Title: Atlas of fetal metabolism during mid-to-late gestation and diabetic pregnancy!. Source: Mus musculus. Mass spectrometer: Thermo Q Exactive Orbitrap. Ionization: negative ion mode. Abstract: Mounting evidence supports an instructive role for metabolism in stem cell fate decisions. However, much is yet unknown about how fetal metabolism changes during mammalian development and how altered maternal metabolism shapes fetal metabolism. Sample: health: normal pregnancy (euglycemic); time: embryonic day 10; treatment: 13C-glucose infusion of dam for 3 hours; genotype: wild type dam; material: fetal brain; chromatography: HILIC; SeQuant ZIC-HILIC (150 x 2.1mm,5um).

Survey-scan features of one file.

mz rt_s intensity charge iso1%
872.6457 1012 1.3e5 - -
622.7612 1012 1.2e5 - -
540.7770 1012 1.1e5 - -
182.8973 1012 1.1e5 - -
477.8095 1012 9.5e4 - -
978.6091 1012 7.9e4 - -
250.0361 1012 5.5e4 - -
138.9218 1015 1.8e5 - -
766.6813 1015 1.7e5 - -
290.8931 1015 1.6e5 - -
474.8048 1015 1.5e5 - -
269.9004 1015 1.5e5 - -
138.9591 1015 1.5e5 - -
391.8419 1015 1.4e5 - -
138.9341 1015 1.1e5 - -
494.8151 1015 9.4e4 - -
182.9009 1015 8.7e4 - -
638.7353 1015 8.6e4 - -
485.7969 1015 8.6e4 - -
888.6195 1015 8.5e4 - -
350.8944 1015 8.3e4 - -
390.8493 1015 7.3e4 - -
556.7508 1015 7.1e4 - -
180.9510 1015 6.6e4 - -
224.9212 1015 6.0e4 - -
616.7531 1015 6.0e4 - -
700.7087 1015 5.7e4 - -
206.9279 1015 5.5e4 - -
415.8359 1015 5.2e4 - -
412.8311 1015 5.2e4 - -
344.8613 1019 2.5e5 - -
244.9307 1019 2.4e5 - -
204.9448 1019 2.4e5 - -
450.7868 1019 2.2e5 - -
660.7170 1019 2.1e5 - -
204.9886 1019 2.1e5 - -
472.8325 1019 2.0e5 - -
116.9912 1019 1.8e5 - -
116.9441 1019 1.7e5 - -
158.9489 1019 1.7e5 - -
440.8016 1019 1.5e5 1 28
594.7452 1019 1.4e5 - -
309.8720 1019 1.4e5 - -
375.8437 1019 1.3e5 - -
203.9073 1019 1.2e5 - -
244.9477 1019 1.1e5 - -
379.8327 1019 1.1e5 - -
534.7689 1019 9.5e4 - -
245.0083 1019 8.4e4 - -
782.6553 1019 8.0e4 - -
203.9283 1019 7.8e4 - -
282.9026 1019 7.1e4 - -
428.8048 1019 7.1e4 - -
610.7192 1019 6.3e4 - -
550.7431 1019 6.0e4 - -
204.8724 1019 5.2e4 - -
572.7247 1019 4.7e4 - -
632.7265 1019 4.5e4 - -
159.0053 1019 3.8e4 - -
220.9438 1019 3.3e4 - -
74.9664 1022 2.8e5 - -
344.8225 1022 2.7e5 - -
238.8971 1022 2.3e5 - -
238.8586 1022 2.2e5 - -
138.9576 1022 2.2e5 - -
278.8512 1022 2.2e5 - -
269.8796 1022 2.1e5 - -
138.8964 1022 2.0e5 - -
384.8151 1022 2.0e5 - -
398.7910 1022 1.9e5 - -
298.8610 1022 1.8e5 - -
322.8407 1022 1.8e5 - -
358.7987 1022 1.6e5 - -
548.7450 1022 1.6e5 - -
172.9249 1022 1.5e5 - -
570.7268 1022 1.4e5 - -
366.8679 1022 1.4e5 - -
442.7811 1022 1.3e5 - -
115.9742 1022 1.3e5 - -
504.7552 1022 1.2e5 - -
488.8069 1022 1.2e5 - -
382.8430 1022 1.2e5 - -
284.8852 1022 1.2e5 - -
141.9723 1022 1.1e5 - -
216.9303 1022 1.1e5 - -
336.8169 1022 9.4e4 - -
466.7604 1022 8.9e4 - -
360.8355 1022 8.4e4 - -
406.8230 1022 7.8e4 - -
72.9751 1022 7.1e4 - -
244.8609 1022 7.0e4 - -
510.7883 1022 7.0e4 - -
218.9132 1022 6.9e4 - -
262.9031 1022 6.6e4 - -
285.8535 1022 6.6e4 - -
564.7185 1022 6.6e4 - -
798.6275 1022 6.1e4 - -
98.9472 1022 5.8e4 - -
72.9517 1022 5.6e4 - -
204.8989 1022 5.6e4 - -
72.9613 1022 4.8e4 - -
224.8826 1022 4.5e4 - -
206.0458 1022 3.9e4 - -
184.9873 1022 3.5e4 - -
100.9580 1025 1.9e5 - -
204.9022 1025 1.8e5 - -
116.9921 1025 1.8e5 - -
204.9913 1025 1.6e5 - -
138.9841 1025 1.6e5 - -
122.9310 1025 1.5e5 - -
116.9256 1025 1.4e5 - -
420.7989 1025 1.2e5 - -
204.8367 1025 1.2e5 - -
138.8980 1025 1.2e5 - -
182.9983 1025 1.0e5 - -
97.9824 1025 8.9e4 - -
254.8712 1025 7.8e4 - -
188.8715 1025 6.5e4 - -
72.9851 1025 6.0e4 - -
161.0028 1025 5.8e4 - -
116.9751 1025 5.7e4 - -
292.8272 1025 5.5e4 - -
242.8945 1025 5.5e4 - -
904.5932 1025 4.8e4 - -
138.9625 1025 4.8e4 - -
116.9496 1025 4.8e4 - -
159.9642 1025 4.5e4 - -
138.9290 1025 4.3e4 - -
116.9524 1025 4.2e4 - -
692.6647 1025 3.9e4 - -
116.9731 1029 1.7e5 - -
138.9346 1029 1.4e5 - -
146.9852 1029 1.4e5 - -
116.9448 1029 1.3e5 - -
182.9956 1029 9.7e4 - -
212.9572 1029 9.5e4 - -
183.0293 1029 9.0e4 - -
116.9544 1029 8.8e4 - -
204.8317 1029 6.9e4 - -
182.9048 1029 6.0e4 - -
72.9620 1029 3.7e4 - -
106.9924 1032 7.0e4 - -
702.7074 1032 2.8e4 - -
744.6982 1032 2.8e4 - -
125.0030 1035 4.1e4 - -
166.9005 1035 3.0e4 - -
72.9521 1035 2.9e4 - -
633.7509 1038 2.1e4 - -
750.7080 1042 5.3e4 - -
652.7299 1042 4.1e4 - -
641.7384 1042 3.3e4 - -
182.9912 1045 9.2e4 - -
105.9346 1045 3.3e4 - -
596.7424 1045 1.7e4 - -
95.0037 1045 1.5e4 - -
94.9685 1049 2.2e4 - -
387.8200 1049 1.7e4 - -
182.9763 1049 1.7e4 - -
193.1070 1049 1.2e4 - -
182.9366 1053 1.0e5 - -
182.9459 1053 1.3e4 - -
814.6032 1056 2.8e4 - -
670.6828 1056 2.7e4 - -
648.7011 1056 2.6e4 - -
456.7758 1056 2.4e4 - -
506.7519 1056 2.0e4 - -
626.6925 1056 1.9e4 - -
550.7442 1056 1.8e4 - -
830.5775 1056 1.7e4 - -
445.7818 1056 1.3e4 - -
464.7626 1060 1.7e5 - -
442.7820 1060 6.3e4 - -
564.7198 1060 5.5e4 - -
526.7629 1060 3.0e4 - -
520.7283 1060 2.7e4 - -
194.9479 1060 2.6e4 - -
602.6747 1060 2.6e4 - -
708.6384 1060 2.3e4 - -
686.6563 1060 2.1e4 - -
360.8358 1060 2.1e4 - -
588.6991 1060 1.9e4 - -
626.7189 1060 1.6e4 - -
160.9413 1060 1.3e4 - -
284.8852 1060 1.2e4 - -
358.7989 1064 1.5e5 - -
398.7912 1064 1.1e5 - -
480.7366 1064 8.7e4 - -
420.7995 1064 8.5e4 - -
458.7561 1064 4.1e4 - -
496.7107 1064 3.7e4 - -
504.7822 1064 3.5e4 - -
482.7348 1064 3.3e4 - -
580.6936 1064 3.2e4 - -
520.7558 1064 2.4e4 - -
422.7971 1064 2.4e4 - -
254.8710 1064 2.4e4 - -
664.6744 1064 2.1e4 - -
444.7795 1064 2.1e4 - -
566.7175 1064 2.0e4 - -
184.9514 1064 1.9e4 - -
642.6936 1064 1.9e4 - -
150.9582 1064 1.8e4 - -
437.7949 1064 1.7e4 - -
294.8252 1064 1.6e4 - -
558.7107 1064 1.6e4 - -
502.7604 1064 1.5e4 - -
134.9242 1064 1.5e4 - -
117.9534 1064 1.4e4 - -
336.8169 1067 9.2e4 - -
182.9547 1067 6.6e4 - -
298.8612 1067 5.0e4 - -
414.7652 1067 4.5e4 - -
292.8273 1067 4.5e4 - -
360.7967 1067 3.8e4 - -
436.7735 1067 3.4e4 - -
400.7891 1067 3.1e4 - -
374.7726 1067 2.8e4 - -
232.9044 1067 2.7e4 - -
338.8146 1067 2.6e4 - -
542.7372 1067 2.5e4 - -
380.8219 1067 1.7e4 - -
486.7860 1067 1.5e4 - -
285.8537 1067 1.5e4 - -
406.8231 1067 1.4e4 - -
522.7261 1067 1.2e4 - -
298.8763 1071 3.4e4 - -
420.8143 1071 1.2e4 - -
278.8770 1075 2.5e4 - -
320.8338 1075 2.4e4 - -
364.8479 1075 2.2e4 - -
324.8556 1075 1.8e4 - -
376.7996 1075 1.7e4 - -
190.8909 1075 1.2e4 - -
172.9160 1078 5.5e4 - -
360.8257 1078 2.8e4 - -
254.8624 1078 2.8e4 - -
256.8634 1078 2.2e4 - -
266.0103 1078 2.2e4 - -
426.7951 1078 2.0e4 - -
94.9546 1078 1.7e4 - -
296.8558 1078 1.5e4 - -
466.7874 1078 1.2e4 - -
210.9253 1082 3.7e4 - -
74.0234 1082 2.2e4 - -
250.9183 1082 2.2e4 - -
222.9102 1082 1.9e4 - -
338.8444 1082 1.4e4 - -
325.1838 1082 1.4e4 - -
480.7829 1082 1.3e4 - -
458.8021 1082 1.3e4 - -
362.8275 1082 1.1e4 - -
238.8884 1085 6.3e4 - -
270.8926 1085 3.2e4 - -
240.8894 1085 2.9e4 - -
174.9170 1085 2.7e4 - -
304.8600 1085 2.5e4 - -
392.8340 1085 1.9e4 - -
442.8288 1085 1.7e4 - -
308.8817 1085 1.7e4 - -
327.9845 1085 1.5e4 - -
464.8086 1085 1.3e4 - -
292.8745 1085 1.2e4 - -
393.9558 1085 1.2e4 - -
344.8513 1089 3.7e4 - -
280.8818 1089 1.7e4 - -
450.8149 1089 1.6e4 - -
118.0077 1089 1.3e4 - -
456.8335 1089 1.0e4 - -
410.8218 1093 2.1e4 - -
370.8520 1093 2.1e4 - -
322.8706 1093 1.7e4 - -
311.1683 1093 1.7e4 - -
358.8467 1093 1.2e4 - -
434.8406 1093 1.1e4 - -
228.9313 1096 2.0e5 - -
182.8958 1096 6.4e4 - -
183.0266 1096 6.1e4 - -
334.8957 1096 3.9e4 - -
266.9288 1096 3.8e4 - -
312.9143 1096 2.6e4 - -
394.8481 1096 1.5e4 - -
182.9430 1096 1.5e4 - -
476.8165 1096 1.3e4 - -
454.8358 1096 1.1e4 - -
200.9565 1100 7.7e4 - -
185.0280 1100 2.6e4 - -
78.9576 1100 2.2e4 - -
146.9648 1100 1.7e4 - -
178.9022 1100 1.5e4 - -
330.8590 1100 1.2e4 - -
188.9383 1103 2.8e5 - -
206.9490 1103 1.0e5 - -
294.9030 1103 6.7e4 - -
224.9149 1103 3.5e4 - -
306.8968 1103 2.6e4 - -
312.9015 1103 2.4e4 - -
184.8951 1103 2.2e4 - -
94.9553 1103 1.3e4 - -
292.9078 1103 1.0e4 - -
162.9592 1107 6.6e4 - -
158.9428 1107 4.1e4 - -
123.9452 1107 2.4e4 - -
272.9217 1107 2.3e4 - -
264.9079 1107 1.8e4 - -
300.9161 1107 1.7e4 - -
377.9822 1107 1.7e4 - -
94.9824 1111 1.1e4 - -
248.9270 1111 1.0e4 - -
154.9460 1114 2.5e4 - -
288.8862 1114 2.0e4 - -
460.8423 1114 1.2e4 - -
189.9575 1114 1.1e4 - -
342.8725 1118 1.7e4 - -
136.9608 1118 1.7e4 - -
426.8536 1118 1.1e4 - -
246.9293 1122 5.6e4 - -
328.8782 1122 3.4e4 - -
260.9232 1122 2.1e4 - -
234.9442 1125 3.6e4 - -
320.8898 1125 1.8e4 - -
227.9152 1125 1.1e4 - -
118.9502 1129 3.0e4 - -
206.9365 1129 1.5e4 - -
436.8251 1129 1.4e4 - -
182.9911 1132 7.4e4 - -
376.8599 1132 3.8e4 - -
184.9892 1132 2.5e4 - -
258.8911 1132 1.5e4 - -
316.8921 1136 1.5e4 - -
300.9039 1140 1.7e4 - -
181.9578 1140 1.1e4 - -
352.8942 1143 1.7e4 - -
182.9798 1150 1.8e4 - -
182.8999 1154 5.0e4 - -
182.9463 1154 1.7e4 - -
192.9185 1158 2.2e4 - -
316.8817 1158 1.2e4 - -
318.8571 1158 1.1e4 - -
182.9964 1162 2.2e4 - -
156.9476 1162 1.4e4 - -
94.9815 1162 1.3e4 - -
120.9710 1165 1.9e5 - -
182.8974 1169 8.8e4 - -
184.8925 1169 2.8e4 - -
315.8849 1169 2.0e4 - -
183.0276 1172 8.1e4 - -
185.0261 1172 2.9e4 - -
182.9307 1176 4.2e4 - -
354.8780 1180 6.7e4 - -
184.9345 1180 1.8e4 - -
294.9111 1191 4.3e4 - -
95.0037 1191 1.5e4 - -
355.8775 1191 1.3e4 - -
492.8337 1191 1.0e4 - -
194.9514 1194 1.3e5 - -
180.9571 1194 8.2e4 - -
183.0300 1194 6.6e4 - -
336.8674 1194 3.5e4 - -
176.9409 1194 3.1e4 - -
94.9553 1194 1.3e4 - -
174.9661 1198 1.0e4 - -
123.9451 1201 3.6e4 - -
296.8822 1201 1.7e4 - -
195.9049 1201 1.4e4 - -
272.9291 1205 1.2e4 - -
254.9186 1208 1.8e5 - -
255.9182 1208 2.0e4 - -
182.9991 1208 1.8e4 - -
165.9422 1212 1.4e4 - -
183.0278 1215 8.6e4 - -
194.9635 1222 2.2e4 - -
256.9155 1222 1.6e4 - -
292.9159 1226 2.5e4 - -
234.9320 1226 2.1e4 - -
372.8757 1226 2.0e4 - -
133.0170 1226 1.7e4 - -
350.8938 1226 1.1e4 - -
128.9956 1233 2.8e5 - -
254.9304 1237 2.6e4 - -
91.0298 1237 1.2e4 - -
142.9619 1240 1.7e4 - -
96.9587 1240 1.4e4 - -
182.8984 1243 8.1e4 - -
182.9911 1243 7.8e4 - -
184.9870 1243 2.7e4 - -
184.8938 1243 2.6e4 - -
184.9521 1243 1.8e4 - -
182.9377 1247 6.6e4 - -
173.9690 1251 1.6e4 - -
312.9096 1251 1.5e4 - -
234.9255 1251 1.3e4 - -
288.0699 1254 1.4e4 - -
252.9435 1258 2.9e4 - -
276.9009 1258 2.4e4 - -
182.8963 1261 5.6e4 - -
141.9651 1261 1.5e4 - -
394.8592 1261 1.3e4 - -
182.9377 1268 7.0e4 - -
184.9333 1272 2.8e4 - -
276.9256 1272 2.1e4 - -
